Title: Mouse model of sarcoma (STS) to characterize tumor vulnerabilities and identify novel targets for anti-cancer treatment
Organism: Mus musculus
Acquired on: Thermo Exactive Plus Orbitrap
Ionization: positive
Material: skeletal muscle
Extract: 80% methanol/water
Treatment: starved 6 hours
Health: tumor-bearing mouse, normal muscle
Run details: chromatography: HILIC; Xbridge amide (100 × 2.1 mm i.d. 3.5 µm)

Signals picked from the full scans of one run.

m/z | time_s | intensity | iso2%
368.116 | 439 | 7.8e4 | -
181.980 | 440 | 2.0e5 | -
618.145 | 440 | 1.9e5 | -
291.017 | 440 | 1.5e5 | -
230.044 | 440 | 1.3e5 | -
82.537 | 440 | 1.2e5 | -
306.994 | 440 | 1.2e5 | -
330.010 | 440 | 1.2e5 | -
275.003 | 440 | 9.7e4 | -
314.033 | 440 | 7.6e4 | -
512.051 | 440 | 6.6e4 | -
247.058 | 441 | 2.2e5 | -
207.028 | 441 | 2.0e5 | -
166.052 | 441 | 1.9e5 | -
223.006 | 441 | 1.1e5 | -
246.022 | 441 | 1.0e5 | -
342.239 | 441 | 1.0e5 | -
141.139 | 441 | 9.6e4 | -
360.195 | 441 | 9.0e4 | -
241.086 | 443 | 2.1e5 | -
200.077 | 443 | 1.1e5 | -
216.055 | 443 | 1.1e5 | -
88.087 | 443 | 7.7e4 | -
286.114 | 444 | 4.1e5 | -
214.039 | 444 | 3.6e5 | -
242.079 | 444 | 3.3e5 | -
167.032 | 444 | 3.0e5 | -
84.081 | 444 | 3.0e5 | -
302.092 | 444 | 2.9e5 | -
198.062 | 444 | 2.3e5 | -
321.202 | 444 | 1.6e5 | -
274.092 | 444 | 1.2e5 | -
100.111 | 444 | 1.1e5 | -
253.118 | 444 | 1.0e5 | -
231.134 | 444 | 7.2e4 | -
169.986 | 444 | 5.6e4 | -
304.125 | 444 | 5.0e4 | -
201.017 | 444 | 4.2e4 | -
125.025 | 445 | 3.3e5 | -
117.068 | 445 | 1.0e5 | -
469.047 | 445 | 9.4e4 | -
123.040 | 445 | 5.3e4 | -
267.138 | 447 | 4.2e5 | -
82.998 | 447 | 2.0e5 | -
289.120 | 447 | 7.6e4 | -
327.123 | 447 | 6.4e4 | -
282.014 | 447 | 5.7e4 | -
70.063 | 447 | 4.7e4 | -
399.347 | 447 | 4.1e4 | -
453.070 | 447 | 3.8e4 | -
72.081 | 449 | 4.9e5 | -
143.019 | 449 | 4.0e5 | 15
180.087 | 449 | 3.1e5 | -
267.111 | 449 | 2.7e5 | -
221.042 | 449 | 1.6e5 | -
524.097 | 449 | 8.2e4 | -
242.114 | 449 | 7.2e4 | -
228.233 | 449 | 7.0e4 | -
299.127 | 449 | 6.6e4 | -
256.965 | 449 | 4.9e4 | -
119.126 | 449 | 4.9e4 | -
156.150 | 449 | 4.4e4 | -
84.995 | 449 | 3.9e4 | -
125.083 | 449 | 3.5e4 | -
182.049 | 449 | 3.1e4 | -
140.068 | 450 | 3.8e5 | -
101.008 | 450 | 2.1e5 | 27
158.997 | 450 | 2.1e5 | -
262.552 | 450 | 1.9e5 | -
156.042 | 450 | 1.1e5 | -
244.080 | 450 | 1.0e5 | -
180.979 | 450 | 9.8e4 | -
161.030 | 450 | 9.0e4 | -
399.081 | 450 | 8.2e4 | -
459.102 | 450 | 5.4e4 | -
177.007 | 450 | 5.2e4 | -
798.541 | 450 | 3.9e4 | -
163.060 | 450 | 3.7e4 | -
371.316 | 450 | 3.0e4 | -
152.057 | 450 | 2.9e4 | -
181.029 | 451 | 4.3e5 | -
263.073 | 451 | 2.0e5 | -
344.032 | 451 | 1.6e5 | -
259.092 | 451 | 1.5e5 | -
184.046 | 451 | 1.4e5 | -
782.569 | 451 | 1.4e5 | -
146.165 | 451 | 1.3e5 | -
249.147 | 451 | 1.3e5 | -
113.107 | 451 | 1.2e5 | -
144.138 | 451 | 1.2e5 | -
277.090 | 451 | 1.1e5 | -
85.076 | 451 | 9.7e4 | -
243.176 | 451 | 9.6e4 | -
102.968 | 451 | 9.1e4 | -
189.124 | 451 | 8.8e4 | -
159.028 | 451 | 8.1e4 | -
244.178 | 451 | 7.9e4 | -
174.124 | 451 | 7.2e4 | -
175.119 | 451 | 7.2e4 | -
242.152 | 451 | 6.1e4 | -
147.048 | 451 | 6.0e4 | -
164.074 | 451 | 5.9e4 | -
339.060 | 451 | 5.3e4 | -
112.979 | 451 | 4.9e4 | -
208.133 | 451 | 4.9e4 | -
358.074 | 451 | 4.7e4 | -
130.123 | 451 | 4.3e4 | -
97.076 | 451 | 3.9e4 | -
162.149 | 451 | 3.8e4 | -
129.139 | 451 | 3.5e4 | -
174.113 | 451 | 3.4e4 | -
330.052 | 451 | 3.1e4 | -
116.986 | 452 | 3.5e5 | -
102.091 | 452 | 3.4e5 | -
328.056 | 452 | 2.9e5 | -
223.001 | 452 | 2.8e5 | -
143.036 | 452 | 2.7e5 | -
97.028 | 452 | 2.5e5 | -
176.056 | 452 | 2.4e5 | -
122.081 | 452 | 1.8e5 | -
125.108 | 452 | 1.7e5 | -
666.133 | 452 | 1.7e5 | -
269.125 | 452 | 1.6e5 | -
170.012 | 452 | 1.5e5 | -
269.161 | 452 | 1.4e5 | -
131.118 | 452 | 1.3e5 | -
786.165 | 452 | 1.2e5 | -
281.004 | 452 | 1.2e5 | -
152.048 | 452 | 1.1e5 | -
418.157 | 452 | 9.8e4 | -
124.087 | 452 | 9.5e4 | -
158.045 | 452 | 8.8e4 | -
100.112 | 452 | 8.4e4 | -
82.014 | 452 | 8.2e4 | -
110.071 | 452 | 6.8e4 | -
200.024 | 452 | 6.5e4 | -
111.055 | 452 | 5.7e4 | -
124.007 | 452 | 5.7e4 | -
245.150 | 452 | 4.8e4 | -
230.139 | 452 | 4.8e4 | -
177.033 | 452 | 4.6e4 | -
156.077 | 452 | 4.2e4 | -
183.062 | 452 | 4.1e4 | -
260.088 | 452 | 3.4e4 | -
125.023 | 452 | 3.2e4 | -
145.134 | 452 | 2.9e4 | -
128.107 | 452 | 2.9e4 | -
217.130 | 452 | 2.8e4 | -
120.102 | 452 | 2.7e4 | -
191.082 | 452 | 2.4e4 | -
104.071 | 453 | 4.6e5 | -
344.091 | 453 | 3.0e5 | -
132.066 | 453 | 2.0e5 | -
349.099 | 453 | 1.5e5 | -
310.114 | 453 | 1.5e5 | -
274.092 | 453 | 1.5e5 | -
113.000 | 453 | 1.5e5 | -
246.091 | 453 | 1.5e5 | -
288.065 | 453 | 1.5e5 | -
122.027 | 453 | 1.4e5 | -
162.076 | 453 | 1.4e5 | -
148.097 | 453 | 1.1e5 | -
191.103 | 453 | 1.0e5 | -
276.048 | 453 | 9.7e4 | -
298.098 | 453 | 9.4e4 | -
192.087 | 453 | 9.1e4 | -
261.145 | 453 | 8.6e4 | -
160.046 | 453 | 8.2e4 | -
221.114 | 453 | 8.1e4 | -
326.066 | 453 | 7.5e4 | -
119.019 | 453 | 7.2e4 | -
246.109 | 453 | 6.9e4 | -
457.112 | 453 | 6.7e4 | -
292.103 | 453 | 6.6e4 | -
216.123 | 453 | 6.3e4 | -
143.118 | 453 | 5.8e4 | -
195.125 | 453 | 5.5e4 | -
123.040 | 453 | 5.4e4 | -
112.087 | 453 | 5.0e4 | -
97.991 | 453 | 5.0e4 | -
181.109 | 453 | 4.5e4 | -
172.153 | 453 | 4.3e4 | -
100.024 | 453 | 4.2e4 | -
85.065 | 453 | 4.1e4 | -
81.045 | 453 | 3.8e4 | -
155.974 | 453 | 3.4e4 | -
217.118 | 453 | 3.4e4 | -
119.083 | 453 | 3.3e4 | -
147.077 | 453 | 3.2e4 | -
216.143 | 453 | 3.1e4 | -
202.057 | 453 | 2.7e4 | -
133.105 | 453 | 2.5e4 | -
147.064 | 453 | 2.4e4 | -
83.536 | 453 | 2.3e4 | -
328.223 | 455 | 4.7e5 | -
272.126 | 455 | 4.6e5 | -
246.038 | 455 | 3.5e5 | -
229.011 | 455 | 3.4e5 | -
183.044 | 455 | 3.0e5 | -
127.033 | 455 | 2.9e5 | -
